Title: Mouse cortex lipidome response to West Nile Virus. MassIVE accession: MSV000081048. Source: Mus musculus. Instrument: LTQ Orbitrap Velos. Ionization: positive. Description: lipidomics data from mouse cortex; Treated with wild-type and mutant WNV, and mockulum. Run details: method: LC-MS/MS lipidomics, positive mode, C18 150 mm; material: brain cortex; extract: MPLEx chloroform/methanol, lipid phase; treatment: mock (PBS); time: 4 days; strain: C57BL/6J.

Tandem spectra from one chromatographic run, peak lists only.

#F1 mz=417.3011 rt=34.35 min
```text
170.006;10
206.000;25
212.234;3
214.153;3
278.266;4
304.250;3
334.208;55
400.268;100
```

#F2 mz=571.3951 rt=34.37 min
```text
197.152;4
339.946;2
366.447;4
488.368;15
489.328;4
508.449;5
513.051;4
525.757;2
526.481;5
554.266;100
555.420;9
```

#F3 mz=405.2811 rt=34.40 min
```text
170.014;12
171.025;3
198.159;4
200.180;3
205.993;8
207.016;7
207.972;24
320.209;7
321.175;21
322.187;48
387.245;62
388.234;100
```

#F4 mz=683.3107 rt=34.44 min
```text
606.421;2
625.440;3
638.362;4
664.918;4
665.594;8
666.277;100
```

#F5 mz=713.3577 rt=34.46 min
```text
457.174;4
503.231;5
525.383;4
614.501;7
615.420;12
626.023;6
627.863;5
638.597;4
650.289;100
655.219;7
668.281;15
681.332;4
694.633;4
695.445;12
```

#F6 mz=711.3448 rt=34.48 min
```text
291.255;9
530.572;15
572.463;9
612.695;33
613.603;31
625.695;13
626.578;16
647.556;11
652.416;19
653.367;100
665.742;18
666.342;17
667.155;9
693.432;15
```

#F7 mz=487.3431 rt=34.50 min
```text
206.056;5
208.030;7
292.359;3
348.312;33
349.337;3
386.306;11
404.253;21
405.163;3
431.333;7
442.380;5
469.345;82
470.326;100
471.336;8
487.343;36
```

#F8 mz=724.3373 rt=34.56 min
```text
579.595;15
583.697;15
603.798;16
625.641;100
626.602;35
639.023;13
664.491;8
665.630;6
666.357;8
680.410;6
705.629;31
706.519;36
707.490;10
714.969;9
```

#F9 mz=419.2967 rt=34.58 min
```text
127.051;5
169.982;9
206.083;2
207.990;23
212.271;3
214.218;3
275.092;10
278.297;4
293.120;4
335.279;3
336.218;51
401.309;12
402.301;100
403.219;4
```

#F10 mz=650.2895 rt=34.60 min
```text
275.333;8
293.329;46
339.946;100
468.191;10
482.312;12
496.171;8
510.177;10
524.197;15
538.233;15
552.213;13
566.199;6
580.220;14
592.236;5
594.295;8
```

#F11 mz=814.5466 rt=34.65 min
```text
208.045;16
465.283;15
604.474;25
629.586;44
673.658;76
716.579;24
727.495;84
755.668;19
756.746;10
771.078;17
771.716;35
778.673;11
796.453;100
797.347;16
```

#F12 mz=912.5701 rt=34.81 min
```text
124.937;11
176.992;12
198.974;6
373.211;8
374.214;6
385.273;16
509.203;100
510.206;97
527.213;53
528.217;52
562.261;4
583.238;6
584.243;7
825.547;4
```

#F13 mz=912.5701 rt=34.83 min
```text
385.270;32
509.214;100
510.219;57
511.237;7
527.298;3
528.349;3
825.573;4
867.478;3
893.479;2
894.629;4
```

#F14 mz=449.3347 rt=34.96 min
```text
109.101;4
123.117;3
128.953;4
151.148;3
180.039;6
206.053;7
224.065;5
226.252;3
235.080;37
350.242;7
371.192;4
431.300;100
431.391;3
432.283;9
```

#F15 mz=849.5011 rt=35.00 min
```text
293.273;6
311.324;19
383.203;8
385.270;100
465.365;14
521.398;8
664.574;18
677.943;6
695.596;9
701.444;6
708.378;7
751.544;10
762.418;7
831.651;42
```

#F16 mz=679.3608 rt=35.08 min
```text
359.188;13
491.399;16
504.405;19
535.480;15
580.547;13
592.127;15
606.290;12
619.461;30
621.427;22
635.305;17
646.465;16
660.810;19
661.596;100
662.555;48
```

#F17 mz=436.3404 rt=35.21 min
```text
96.878;5
98.984;100
106.921;6
106.935;6
149.023;36
154.122;19
171.071;6
171.148;14
210.950;16
210.980;7
223.831;6
251.044;9
413.506;6
428.515;6
```

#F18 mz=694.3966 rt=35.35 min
```text
354.132;32
551.561;100
577.566;54
582.397;21
589.004;47
609.890;38
621.408;25
637.336;49
638.464;36
646.301;25
649.701;34
651.417;35
664.931;50
676.624;29
```

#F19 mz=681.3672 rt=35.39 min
```text
341.230;20
369.305;13
479.265;12
481.563;14
561.600;19
593.345;22
596.481;28
621.417;32
622.392;100
637.496;12
662.706;15
663.552;43
664.626;12
673.028;24
```

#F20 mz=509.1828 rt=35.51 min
```text
222.973;13
279.071;9
397.050;5
453.113;100
```

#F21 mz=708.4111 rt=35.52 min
```text
156.951;60
184.231;44
187.052;27
317.120;64
408.267;39
424.365;39
528.586;58
536.342;58
567.631;28
592.675;23
622.756;40
648.871;58
690.458;33
708.405;100
```

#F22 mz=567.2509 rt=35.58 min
```text
216.203;3
243.160;3
271.209;3
273.307;4
279.144;4
336.218;7
337.240;11
377.142;4
378.209;4
379.116;5
454.252;3
455.153;6
510.279;24
511.180;100
```

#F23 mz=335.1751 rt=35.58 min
```text
159.132;2
213.156;3
215.151;4
222.921;18
231.291;3
243.168;35
271.157;36
277.134;12
279.075;100
281.042;9
283.082;2
305.197;6
```

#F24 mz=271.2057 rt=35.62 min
```text
121.134;15
131.165;3
147.055;2
155.141;3
159.097;64
201.083;4
214.989;100
229.025;3
243.285;8
253.279;4
```

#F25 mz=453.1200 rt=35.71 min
```text
223.009;26
241.020;3
279.094;7
397.031;100
453.123;18
```

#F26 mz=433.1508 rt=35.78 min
```text
159.107;3
215.207;8
223.090;16
226.987;3
245.016;14
279.112;27
321.009;33
377.098;100
378.062;5
```

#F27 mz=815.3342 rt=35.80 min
```text
96.953;6
127.872;5
184.073;100
185.076;11
186.873;5
195.036;6
205.037;6
231.800;5
280.254;5
509.173;8
515.989;5
607.979;5
704.074;6
759.166;5
```

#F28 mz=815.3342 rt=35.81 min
```text
195.073;25
308.183;11
407.255;20
459.348;43
465.284;100
466.254;17
674.770;14
717.490;17
728.638;28
755.204;31
772.452;36
793.025;16
794.324;15
797.726;42
```

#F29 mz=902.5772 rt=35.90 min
```text
116.111;7
184.072;12
369.181;20
465.236;28
505.096;7
509.173;12
531.182;10
621.292;8
658.954;7
745.362;33
801.424;69
815.454;100
816.461;26
857.480;21
```

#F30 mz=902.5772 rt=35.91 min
```text
501.161;3
509.368;5
510.273;3
525.148;2
617.014;2
618.205;5
619.097;2
717.492;5
791.777;3
793.572;4
815.484;100
816.571;25
857.606;5
```

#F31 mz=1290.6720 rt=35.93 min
```text
856.615;17
887.315;26
893.705;28
912.631;22
939.326;17
981.945;17
1032.787;17
1133.472;21
1205.513;100
1230.820;43
1233.363;22
1248.831;17
1255.662;32
1272.014;31
```

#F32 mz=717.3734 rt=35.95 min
```text
223.080;94
299.266;19
349.406;32
376.291;87
457.243;29
472.972;64
561.352;67
615.183;34
616.684;76
643.608;100
659.344;43
677.146;24
700.548;41
```

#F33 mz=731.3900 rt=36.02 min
```text
90.862;6
116.004;6
128.953;20
184.073;100
202.070;6
318.817;6
595.882;7
721.478;7
726.543;7
```

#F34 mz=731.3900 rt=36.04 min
```text
326.140;24
512.370;44
551.684;36
589.555;30
633.795;26
646.118;97
671.555;27
675.120;100
685.561;31
687.469;23
704.385;30
713.560;73
714.608;59
722.273;52
```

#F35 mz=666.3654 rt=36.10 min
```text
215.142;3
223.051;4
271.205;7
279.114;10
335.176;10
433.153;6
453.121;9
509.184;41
565.246;13
621.309;100
```

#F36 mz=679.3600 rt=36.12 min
```text
264.251;14
307.802;16
339.309;15
484.135;14
523.887;18
537.533;13
539.885;18
558.722;14
591.560;13
621.580;28
633.680;19
660.425;13
661.559;100
662.529;29
```

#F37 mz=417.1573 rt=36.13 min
```text
158.992;4
165.064;3
187.088;3
210.991;3
215.140;20
222.975;13
228.966;15
271.257;5
279.043;54
305.015;26
335.127;19
361.035;100
400.344;6
417.163;72
```

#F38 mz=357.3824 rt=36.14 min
```text
115.110;9
127.065;7
161.105;8
177.156;18
191.069;9
227.093;13
233.184;11
245.059;31
261.042;7
268.288;11
269.038;14
299.082;10
329.392;11
339.305;100
```

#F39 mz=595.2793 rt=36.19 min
```text
239.162;34
293.103;3
321.948;30
371.065;3
491.710;6
509.974;3
511.124;6
523.327;5
531.505;4
539.162;50
540.435;3
576.500;11
577.616;30
578.347;100
```

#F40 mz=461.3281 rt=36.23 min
```text
206.083;5
208.002;7
322.290;37
360.224;8
378.248;26
443.286;76
444.301;100
445.347;7
```

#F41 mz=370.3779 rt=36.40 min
```text
106.101;11
243.266;10
282.087;15
284.937;18
310.312;29
312.171;14
325.311;30
326.051;15
328.104;20
329.049;23
335.226;9
352.282;100
353.181;45
370.376;37
```

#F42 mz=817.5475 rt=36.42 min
```text
163.111;22
182.873;4
184.072;11
198.883;4
219.174;100
231.020;4
233.270;5
311.338;5
423.175;4
493.893;4
534.977;4
598.708;4
733.812;4
770.017;4
```

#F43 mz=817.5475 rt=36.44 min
```text
219.053;5
550.292;4
576.197;77
577.026;5
632.238;100
640.666;4
688.476;27
719.621;12
729.365;5
732.542;4
756.503;9
774.643;4
799.552;19
800.702;10
```

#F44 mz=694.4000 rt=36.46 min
```text
307.276;8
353.187;13
431.521;7
524.356;11
606.833;8
608.584;19
609.525;25
612.614;12
636.995;23
638.372;19
676.535;31
677.381;8
684.668;20
694.402;100
```

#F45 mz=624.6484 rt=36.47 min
```text
91.017;20
305.061;26
349.892;28
350.839;21
370.212;22
424.410;22
435.156;61
436.159;39
507.098;20
523.056;100
541.058;36
568.187;84
569.179;70
605.625;22
```

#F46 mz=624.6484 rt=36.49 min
```text
265.270;7
336.141;10
337.152;13
435.309;9
436.183;14
512.251;12
539.543;9
567.540;54
568.220;100
569.468;8
571.190;11
581.577;7
594.605;8
607.135;16
```

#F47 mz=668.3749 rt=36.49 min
```text
272.208;4
279.115;4
280.117;5
336.179;5
434.156;4
435.160;3
454.124;5
455.127;5
510.187;16
511.190;28
566.250;3
567.254;8
622.312;11
623.315;100
```

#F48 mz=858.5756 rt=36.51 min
```text
91.054;4
95.085;5
105.070;3
109.101;3
110.021;12
120.966;47
131.085;2
184.073;21
207.997;100
551.177;2
592.687;2
651.533;6
673.518;13
771.480;6
```

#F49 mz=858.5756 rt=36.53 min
```text
207.982;13
402.335;3
651.651;21
673.563;100
674.438;5
697.027;2
740.079;2
760.624;9
771.525;53
772.370;4
800.412;2
822.545;2
840.645;6
```

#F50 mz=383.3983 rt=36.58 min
```text
147.164;14
161.148;10
171.134;10
225.247;9
237.164;11
239.241;14
247.262;39
257.064;11
287.284;28
299.231;20
323.081;17
327.093;11
329.296;13
365.323;100
```

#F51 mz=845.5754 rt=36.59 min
```text
123.967;4
163.111;21
166.107;4
184.072;15
205.107;4
219.174;100
223.032;5
277.935;4
338.339;6
438.454;4
526.568;4
662.476;13
666.100;4
797.003;5
```

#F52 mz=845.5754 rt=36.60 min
```text
219.143;13
505.276;15
576.355;100
632.375;62
693.780;8
721.607;21
736.552;7
758.452;20
760.323;8
786.583;61
789.495;12
802.543;17
817.699;9
827.438;71
```

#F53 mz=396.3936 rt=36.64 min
```text
137.037;11
145.024;14
223.095;32
241.123;14
258.177;9
275.277;15
283.162;21
310.973;77
312.203;20
325.353;19
365.206;19
367.398;10
368.387;15
378.376;100
```

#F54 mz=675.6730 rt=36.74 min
```text
338.360;81
457.399;33
474.280;45
589.311;35
590.470;100
599.030;40
615.320;33
617.396;50
619.221;68
631.535;33
639.613;40
647.427;39
657.595;89
658.356;74
```

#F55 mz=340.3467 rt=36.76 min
```text
227.239;2
242.307;3
256.227;3
270.321;2
303.357;4
304.322;3
305.301;44
323.326;100
```

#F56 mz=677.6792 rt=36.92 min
```text
277.223;15
435.363;68
492.280;15
534.170;18
539.565;18
548.400;23
576.338;25
592.360;42
595.429;19
621.521;18
631.634;47
633.234;16
659.516;100
660.676;35
```

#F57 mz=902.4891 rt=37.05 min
```text
207.888;5
402.332;2
695.516;12
717.501;100
718.271;2
735.619;3
804.544;9
815.445;43
```

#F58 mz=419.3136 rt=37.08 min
```text
85.069;11
113.099;6
127.069;57
141.140;8
148.989;4
261.122;12
275.061;100
279.096;3
289.087;11
293.110;20
```

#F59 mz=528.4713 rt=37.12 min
```text
311.238;14
353.320;16
443.140;20
444.149;14
465.297;43
466.229;12
470.550;43
483.381;66
493.320;26
494.170;14
510.473;52
511.438;100
512.388;25
519.626;22
```

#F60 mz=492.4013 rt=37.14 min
```text
270.219;100
292.238;3
429.298;3
447.385;89
474.259;9
475.285;3
483.539;3
```

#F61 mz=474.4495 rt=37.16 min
```text
172.060;5
233.053;11
268.309;10
336.399;6
392.314;6
401.334;3
411.359;10
415.926;5
418.226;10
429.463;12
443.476;12
456.293;22
457.305;100
458.330;55
```

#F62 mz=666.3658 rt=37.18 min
```text
215.142;3
223.051;4
271.205;7
279.114;9
335.176;10
433.153;6
453.121;8
509.184;41
565.246;12
621.309;100
```

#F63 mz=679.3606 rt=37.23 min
```text
254.169;11
339.911;10
359.359;20
491.264;21
531.525;15
537.614;25
541.456;26
572.533;11
581.399;19
614.449;13
618.547;15
619.372;11
661.605;100
662.515;66
```

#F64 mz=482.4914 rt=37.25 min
```text
198.099;3
390.391;3
391.373;3
392.372;6
409.408;9
410.362;52
411.456;5
419.371;2
437.414;100
446.426;5
464.357;48
465.359;28
473.845;2
```

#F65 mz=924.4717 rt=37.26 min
```text
124.937;14
142.948;11
509.203;100
735.494;4
837.442;33
```

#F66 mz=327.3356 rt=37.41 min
```text
98.984;100
105.035;4
109.101;5
128.953;4
146.875;4
153.070;8
154.091;4
164.920;6
174.992;23
215.068;6
229.100;5
233.036;20
251.046;6
266.983;4
```

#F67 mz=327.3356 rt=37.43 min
```text
133.085;3
171.098;3
175.016;15
237.104;3
250.960;100
253.315;7
267.052;5
268.238;5
281.325;25
291.182;3
308.685;7
309.322;37
310.208;6
318.913;3
```

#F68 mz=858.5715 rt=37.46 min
```text
95.085;3
110.021;4
120.966;21
184.073;4
207.997;100
487.218;3
509.203;25
531.184;6
549.195;4
651.533;14
673.515;33
691.514;2
760.427;9
771.481;6
```

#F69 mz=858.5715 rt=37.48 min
```text
207.929;9
509.161;27
531.299;3
651.509;24
673.574;100
691.462;3
718.575;6
760.477;28
771.565;59
798.626;3
799.574;5
813.966;2
840.460;6
841.406;3
```

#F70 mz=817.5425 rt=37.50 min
```text
323.257;35
383.372;42
429.372;36
439.194;26
457.241;41
465.195;35
481.309;100
505.026;52
676.560;59
704.691;61
719.702;67
757.680;37
799.248;66
799.919;37
```

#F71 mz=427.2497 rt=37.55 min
```text
111.010;3
128.970;13
141.055;3
178.975;19
194.982;3
246.967;28
260.998;31
269.116;100
287.128;24
315.242;3
329.057;32
343.098;3
409.272;5
410.287;2
```

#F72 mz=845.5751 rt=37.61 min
```text
163.111;44
179.106;5
184.072;5
217.975;2
219.174;100
264.706;2
346.174;6
364.185;18
470.227;12
642.626;2
661.114;2
662.488;4
762.269;3
828.304;5
```

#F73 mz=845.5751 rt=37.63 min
```text
219.169;10
470.230;7
526.295;10
576.342;6
632.332;29
660.685;4
688.395;100
744.429;5
786.680;4
827.642;3
```

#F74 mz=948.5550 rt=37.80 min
```text
376.823;4
485.201;4
509.202;23
510.205;31
511.208;28
531.181;6
532.188;8
533.192;4
550.204;5
551.201;4
685.259;3
860.434;13
861.430;100
862.426;17
```

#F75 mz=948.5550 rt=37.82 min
```text
509.233;4
510.232;5
570.981;2
618.250;3
619.237;6
620.327;7
859.503;5
860.488;51
861.416;100
862.450;13
863.543;11
885.609;3
906.776;3
946.847;5
```

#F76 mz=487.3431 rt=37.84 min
```text
206.025;5
208.018;6
220.099;2
292.219;3
348.301;29
349.398;4
386.311;7
404.229;24
405.360;2
431.288;2
469.329;67
470.311;100
471.316;20
```

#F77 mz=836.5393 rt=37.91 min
```text
184.158;6
341.225;5
508.416;5
509.226;68
617.500;4
636.439;4
651.565;100
652.373;8
735.628;6
738.594;13
749.518;33
818.621;8
819.294;3
836.536;60
```

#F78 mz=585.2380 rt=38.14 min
```text
211.134;23
339.982;14
566.837;4
568.151;100
```

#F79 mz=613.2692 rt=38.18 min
```text
327.760;65
501.305;66
531.031;44
551.219;100
552.978;73
554.811;19
```

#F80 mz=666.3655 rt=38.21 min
```text
117.010;4
215.141;2
223.051;3
271.205;6
279.113;7
335.175;7
433.153;4
453.121;6
509.184;35
535.237;4
565.246;22
621.309;100
```

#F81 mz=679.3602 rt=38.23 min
```text
478.033;41
492.139;20
532.068;26
532.721;29
552.141;16
565.767;22
579.220;33
594.203;28
615.588;17
620.386;24
635.522;15
660.517;60
661.373;37
662.380;100
```

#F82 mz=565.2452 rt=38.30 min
```text
307.100;5
363.248;3
377.189;3
397.050;3
453.215;7
509.198;100
510.259;9
535.382;7
546.578;2
```

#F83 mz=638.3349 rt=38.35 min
```text
384.157;3
492.321;3
542.347;3
553.029;6
556.272;3
578.325;3
581.367;15
582.241;100
582.932;4
596.272;3
616.243;4
617.121;3
619.959;3
620.594;6
```

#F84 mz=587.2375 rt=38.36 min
```text
211.165;15
212.163;6
213.147;4
339.991;5
341.054;2
341.992;9
568.564;4
569.348;19
570.187;100
```

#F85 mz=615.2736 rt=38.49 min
```text
348.250;16
410.389;18
453.300;20
455.048;14
477.380;16
496.543;26
517.413;32
533.246;29
541.465;22
553.757;19
570.986;17
596.531;55
597.386;100
598.467;16
```

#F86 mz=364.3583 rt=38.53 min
```text
100.102;100
149.063;3
169.133;3
198.203;3
240.290;3
245.230;2
247.150;6
248.183;8
249.285;2
280.334;4
319.316;6
329.361;5
346.258;11
347.318;20
```

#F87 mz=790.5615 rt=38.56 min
```text
184.053;17
435.346;5
505.186;5
605.636;100
644.500;6
649.551;26
674.933;7
678.255;6
692.670;7
745.193;9
747.641;14
772.391;45
773.517;23
781.184;5
```

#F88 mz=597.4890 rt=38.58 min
```text
203.124;7
269.147;10
287.121;2
311.195;100
312.176;9
325.280;2
343.321;2
433.497;4
529.208;3
536.714;2
539.297;4
553.033;5
579.430;4
```

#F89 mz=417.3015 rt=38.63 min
```text
170.039;9
205.987;24
212.155;4
214.180;3
278.217;3
334.189;53
400.245;100
```

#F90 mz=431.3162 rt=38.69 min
```text
170.038;10
206.024;23
208.917;3
226.227;3
228.210;3
292.315;5
318.883;15
320.921;31
348.225;50
414.316;100
431.322;40
```

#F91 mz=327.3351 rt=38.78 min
```text
95.085;7
98.984;100
151.023;4
153.070;8
162.957;4
164.920;20
174.992;18
185.878;4
224.194;4
233.035;28
237.153;5
241.809;5
251.044;8
266.233;4
```
